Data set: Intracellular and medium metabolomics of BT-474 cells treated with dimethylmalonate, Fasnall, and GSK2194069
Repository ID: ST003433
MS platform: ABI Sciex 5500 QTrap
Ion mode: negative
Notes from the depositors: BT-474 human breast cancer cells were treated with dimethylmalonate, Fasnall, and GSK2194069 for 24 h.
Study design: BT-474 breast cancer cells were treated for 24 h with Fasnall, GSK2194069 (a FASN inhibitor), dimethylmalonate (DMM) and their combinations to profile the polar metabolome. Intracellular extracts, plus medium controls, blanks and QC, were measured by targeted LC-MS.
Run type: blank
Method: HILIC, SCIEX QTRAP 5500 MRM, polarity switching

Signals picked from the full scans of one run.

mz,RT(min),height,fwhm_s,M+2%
269.249,0.85,2.3e3,21,-
253.217,1.06,1.6e3,7,-
255.230,1.33,2.0e4,24,-
227.202,1.37,6.0e3,23,-
253.217,1.39,3.4e3,12,-
143.108,1.48,8.5e4,11,-
269.249,1.55,2.8e3,17,-
59.014,2.56,6.5e5,120,-
73.030,2.80,9.0e4,17,-
44.998,2.83,2.6e6,120,-
88.052,2.83,4.3e4,9,-
78.960,2.93,1.6e2,10,-
78.960,3.77,1.6e2,8,-
78.960,4.39,2.5e2,10,-
88.040,4.67,8.4e3,105,-
120.012,4.75,2.6e4,4,-
120.012,5.38,3.8e4,5,-
99.009,5.72,3.7e3,43,-
78.960,5.74,2.0e2,13,-
79.957,5.81,9.5e2,9,-
128.035,5.99,2.4e2,8,-
88.040,6.15,7.4e3,7,-
102.056,6.20,4.6e3,22,-
78.960,6.22,2.4e2,8,-
88.040,6.26,6.6e3,7,-
88.040,6.33,6.2e3,9,-
128.035,6.42,3.0e2,20,-
88.040,6.49,6.1e3,12,-
88.040,6.56,6.0e3,10,-
73.033,6.69,1.1e4,127,-
88.040,6.71,5.7e3,8,-
71.014,6.79,3.1e3,10,-
88.040,6.86,6.9e3,18,-
120.012,6.89,2.3e3,8,-
71.014,7.04,3.9e3,10,-
74.007,7.09,3.6e2,21,-
88.040,7.12,6.4e3,12,-
120.012,7.33,2.9e3,5,-
120.012,7.54,2.6e3,14,-
115.004,7.59,5.5e3,54,-
120.012,7.64,5.8e3,9,-
71.014,7.72,3.1e3,10,-
99.009,7.93,2.1e3,37,-
88.040,7.99,7.3e3,65,-
71.014,8.18,6.1e3,10,-
173.009,9.52,1.5e3,44,-
111.009,9.72,9.0e3,62,-
87.009,10.04,2.0e3,255,-
156.078,12.91,3.3e2,26,-
131.083,13.01,4.7e3,32,-
156.078,14.79,9.2e1,1,-
156.078,15.04,8.4e1,3,-
156.078,15.12,6.8e1,3,-
156.078,15.20,6.0e1,5,-
156.078,15.26,6.4e1,3,-
156.078,15.47,9.6e1,2,-
156.078,15.65,5.2e1,3,-
156.078,15.75,6.4e1,2,-
156.078,15.85,6.4e1,4,-
156.078,16.13,6.4e1,1,-
156.078,16.18,4.0e1,3,-
156.078,16.34,5.6e1,3,-
156.078,16.37,6.0e1,1,-
156.078,16.41,4.8e1,3,-
156.078,16.60,6.8e1,2,-
156.078,16.79,2.8e1,2,-
156.078,16.82,4.4e1,4,-
156.078,16.90,5.2e1,2,-
